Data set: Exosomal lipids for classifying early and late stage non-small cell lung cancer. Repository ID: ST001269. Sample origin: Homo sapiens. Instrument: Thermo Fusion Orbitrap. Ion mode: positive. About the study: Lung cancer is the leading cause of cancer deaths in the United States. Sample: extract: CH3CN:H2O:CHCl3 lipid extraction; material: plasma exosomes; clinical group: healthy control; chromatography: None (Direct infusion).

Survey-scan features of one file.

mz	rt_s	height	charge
517.684	52	7.1e4	-
629.862	63	6.3e4	-
600.882	68	9.0e4	-
703.867	68	6.1e4	-
810.531	74	1.8e5	-
1213.575	74	1.0e5	-
431.917	74	6.2e4	-
777.483	74	6.0e4	-
271.319	79	6.2e4	-
641.416	79	4.8e4	-
1031.164	85	8.5e4	-
767.507	90	9.3e4	-
752.824	90	5.5e4	-
687.442	90	5.5e4	-
397.230	95	5.1e4	-
758.570	95	5.1e4	-
250.178	95	4.7e4	-
679.456	101	7.4e4	-
1030.662	101	6.8e4	-
514.094	101	6.8e4	-
552.686	101	6.2e4	-
1213.784	101	6.1e4	-
626.844	106	5.4e4	-
635.430	106	5.1e4	-
770.851	112	4.3e5	-
703.867	112	8.8e4	-
974.813	112	8.7e4	-
651.866	112	6.7e4	-
583.879	112	6.6e4	-
1213.815	117	7.6e4	-
767.505	117	7.2e4	-
515.891	117	5.0e4	-
657.443	122	5.9e4	-
573.161	122	4.5e4	-
503.008	128	6.1e4	-
465.218	128	5.6e4	-
469.315	128	4.7e4	-
523.336	138	8.1e4	-
445.790	138	6.5e4	-
512.504	138	6.4e4	-
423.777	138	6.4e4	-
249.185	144	1.0e5	-
694.496	144	6.7e4	-
591.140	144	6.2e4	-
300.290	144	4.7e4	-
386.238	149	5.6e4	-
202.078	155	2.5e6	-
804.845	155	1.2e5	-
760.822	155	9.5e4	-
538.011	155	8.2e4	-
200.201	155	5.8e4	-
376.298	160	6.8e4	-
825.533	160	5.6e4	-
204.089	160	4.5e4	-
552.687	165	6.4e4	-
1213.219	165	6.0e4	-
784.490	165	5.9e4	-
553.364	165	5.6e4	-
567.027	171	7.7e4	-
257.247	171	5.6e4	-
503.320	171	5.5e4	-
641.149	176	9.0e4	-
634.665	176	6.8e4	-
332.331	176	5.2e4	-
872.832	182	7.6e4	-
496.304	182	7.3e4	-
366.373	182	6.1e4	-
624.749	182	5.9e4	-
547.368	182	5.6e4	-
810.531	187	2.5e5	-
767.508	187	1.0e5	-
1213.474	187	8.4e4	-
943.613	187	7.4e4	-
508.660	187	7.3e4	-
302.269	187	5.7e4	-
657.443	192	6.6e4	-
447.904	198	7.3e4	-
465.218	198	6.1e4	-
702.864	203	7.4e5	-
736.857	203	1.3e5	-
469.566	203	1.1e5	-
610.915	203	1.1e5	-
635.880	203	1.0e5	-
452.278	203	7.7e4	-
310.201	203	5.7e4	-
236.177	203	5.6e4	-
1213.636	208	7.6e4	-
202.078	214	2.6e6	-
600.882	214	1.1e5	-
640.833	214	1.1e5	-
651.866	214	7.5e4	-
499.905	219	1.1e5	-
463.150	219	8.1e4	-
505.174	219	4.5e4	-
300.290	225	7.1e4	-
446.260	225	5.9e4	-
352.160	225	5.5e4	-
188.128	225	5.0e4	-
275.162	230	7.8e4	-
639.424	230	7.2e4	-
249.185	235	1.5e5	-
965.626	235	8.5e4	-
200.201	235	6.9e4	-
685.203	235	6.2e4	-
759.637	235	6.2e4	-
767.508	241	9.7e4	-
665.921	241	8.5e4	-
1008.650	241	7.8e4	2
810.857	241	7.6e4	-
338.238	241	5.9e4	-
199.169	241	5.2e4	-
567.892	246	1.3e5	-
517.684	251	7.3e4	-
678.902	257	8.8e4	-
708.820	257	8.6e4	-
676.864	257	8.0e4	-
397.230	257	6.5e4	-
436.870	262	9.8e4	-
479.309	262	6.2e4	-
472.902	268	9.7e4	-
760.822	268	9.4e4	-
573.161	268	8.7e4	-
219.174	273	3.8e6	-
352.160	273	6.7e4	-
267.195	273	6.3e4	-
464.634	273	6.2e4	-
579.518	278	1.1e5	-
253.180	278	9.6e4	-
648.380	278	8.0e4	-
639.090	278	6.9e4	-
332.331	278	6.7e4	-
674.672	278	6.2e4	-
652.500	278	6.0e4	-
244.263	284	2.0e6	-
564.499	284	1.3e5	-
569.454	284	1.0e5	-
302.269	284	7.8e4	-
265.180	284	7.3e4	-
428.249	284	7.2e4	-
549.507	284	7.1e4	-
191.107	284	6.1e4	-
415.254	284	6.0e4	-
570.458	289	7.5e4	-
203.143	289	7.4e4	-
359.204	289	6.1e4	-
271.274	295	1.2e5	-
236.177	295	8.4e4	-
291.195	295	7.1e4	-
171.099	295	5.6e4	-
202.078	300	2.7e6	-
608.877	300	1.4e5	-
542.927	300	1.1e5	-
583.879	300	9.0e4	-
515.891	300	7.2e4	-
540.889	305	1.2e5	-
514.094	305	1.0e5	-
1213.222	305	1.0e5	-
560.872	305	9.5e4	-
567.027	305	8.3e4	-
352.897	305	6.9e4	-
537.169	305	6.5e4	-
709.136	311	6.8e4	-
810.531	321	2.8e5	1
536.107	321	1.3e5	-
400.254	321	5.9e4	-
372.105	327	5.4e4	-
431.917	332	9.8e4	-
767.507	332	9.8e4	-
639.424	332	8.1e4	-
432.238	332	7.4e4	-
434.949	332	6.5e4	-
634.665	338	9.1e4	-
445.790	338	8.8e4	-
653.765	343	6.9e4	-
1213.450	343	6.8e4	-
237.185	343	6.4e4	-
584.357	348	8.2e4	-
465.218	348	8.2e4	-
258.170	348	7.0e4	-
704.578	354	6.9e4	-
441.298	354	5.9e4	-
767.506	359	1.1e5	-
580.133	359	9.4e4	-
624.415	359	7.7e4	-
517.684	364	9.4e4	-
942.636	364	6.4e4	-
560.379	364	6.2e4	-
709.947	370	7.7e4	-
692.458	370	5.6e4	-
634.418	375	7.3e5	-
1213.433	375	9.7e4	-
479.309	375	9.1e4	-
687.934	375	8.6e4	-
567.027	375	8.5e4	3
254.173	375	7.3e4	-
171.099	375	6.2e4	-
459.351	375	6.2e4	-
473.323	375	6.0e4	-
701.469	381	8.4e4	-
272.186	381	6.2e4	-
469.316	386	9.7e4	-
202.078	391	2.8e6	-
624.749	391	9.3e4	-
562.044	391	7.1e4	-
634.418	397	6.8e5	-
564.447	397	9.4e4	-
736.857	397	9.1e4	-
584.473	397	9.0e4	-
652.500	397	6.6e4	-
570.458	397	6.1e4	-
606.546	402	1.2e5	-
480.824	402	9.6e4	-
333.204	408	8.1e4	-
252.159	408	7.3e4	-
326.269	408	6.1e4	-
265.180	408	5.6e4	-
327.217	413	6.4e4	-
472.989	418	1.1e5	-
209.154	418	7.8e4	-
267.195	418	7.3e4	-
215.256	418	7.3e4	-
237.185	418	7.2e4	-
286.201	418	6.4e4	-
469.566	424	1.1e5	-
225.149	424	9.0e4	-
463.150	424	8.8e4	-
825.533	424	6.7e4	-
584.356	424	6.3e4	-
1213.957	429	8.9e4	-
446.260	429	8.6e4	-
203.143	429	8.4e4	-
611.184	429	8.0e4	-
311.222	429	7.2e4	-
440.410	429	6.2e4	-
810.531	434	3.9e5	-
679.456	434	9.9e4	-
606.370	434	8.3e4	-
582.037	434	8.3e4	-
804.845	434	7.3e4	-
609.739	434	7.0e4	-
332.331	434	6.6e4	-
428.249	434	6.6e4	-
665.107	434	6.2e4	-
692.458	434	6.2e4	-
767.508	440	1.1e5	-
580.133	440	8.9e4	-
942.636	440	8.6e4	-
595.064	440	7.3e4	-
648.432	440	6.8e4	-
1053.177	440	6.7e4	-
472.902	451	7.5e4	-
252.159	451	6.8e4	-
974.813	456	6.3e4	-
397.230	461	6.6e4	-
464.634	467	7.6e4	-
676.864	467	7.2e4	-
505.174	467	5.8e4	-
531.351	472	7.2e4	-
610.074	477	8.6e4	-
490.286	477	8.0e4	-
782.175	477	7.2e4	-
295.190	477	6.9e4	-
231.159	477	5.9e4	-
767.504	483	1.5e5	-
609.389	483	8.9e4	-
604.406	483	7.8e4	-
493.985	483	7.6e4	-
635.430	488	6.5e4	-
520.421	494	7.6e4	-
469.566	494	7.4e4	-
547.369	494	6.7e4	-
537.169	499	6.1e4	-
623.909	504	1.1e5	-
639.424	504	9.8e4	-
340.357	504	7.5e4	-
332.228	504	6.5e4	-
654.100	510	8.6e4	-
434.949	510	7.3e4	-
572.845	515	1.2e5	-
634.418	521	1.1e6	-
480.824	521	9.1e4	-
440.410	521	7.6e4	-
345.231	526	1.0e5	-
602.146	526	8.9e4	-
512.504	526	6.7e4	-
372.105	526	5.5e4	-
538.011	531	1.3e5	-
180.138	531	9.7e4	-
420.885	531	8.1e4	-
665.106	531	7.2e4	-
473.323	537	1.0e5	-
469.316	537	9.2e4	-
753.472	537	7.9e4	-
736.484	537	7.8e4	-
300.290	537	7.3e4	-
810.531	542	3.9e5	-
428.249	542	7.9e4	-
648.432	542	7.7e4	-
828.516	542	7.7e4	-
463.150	542	6.2e4	-
645.671	553	7.7e4	-
692.458	553	6.7e4	-
480.837	558	9.8e4	-
464.634	558	8.5e4	-
402.358	558	8.2e4	-
359.256	558	6.8e4	-
634.418	564	1.2e6	-
203.143	569	7.2e4	-
191.107	569	7.0e4	-
575.377	574	8.5e4	-
436.870	574	8.2e4	-
244.191	574	7.8e4	-
420.273	574	6.7e4	-
359.204	580	8.6e4	-
205.159	580	7.1e4	-
610.074	585	1.0e5	-
490.286	585	9.5e4	-
597.390	585	9.4e4	-
1213.807	590	1.0e5	-
681.637	590	7.2e4	-
825.867	596	8.4e4	-
793.609	596	7.9e4	-
271.319	601	8.4e4	-
815.700	607	1.1e5	-
635.430	607	1.1e5	-
595.064	607	9.3e4	-
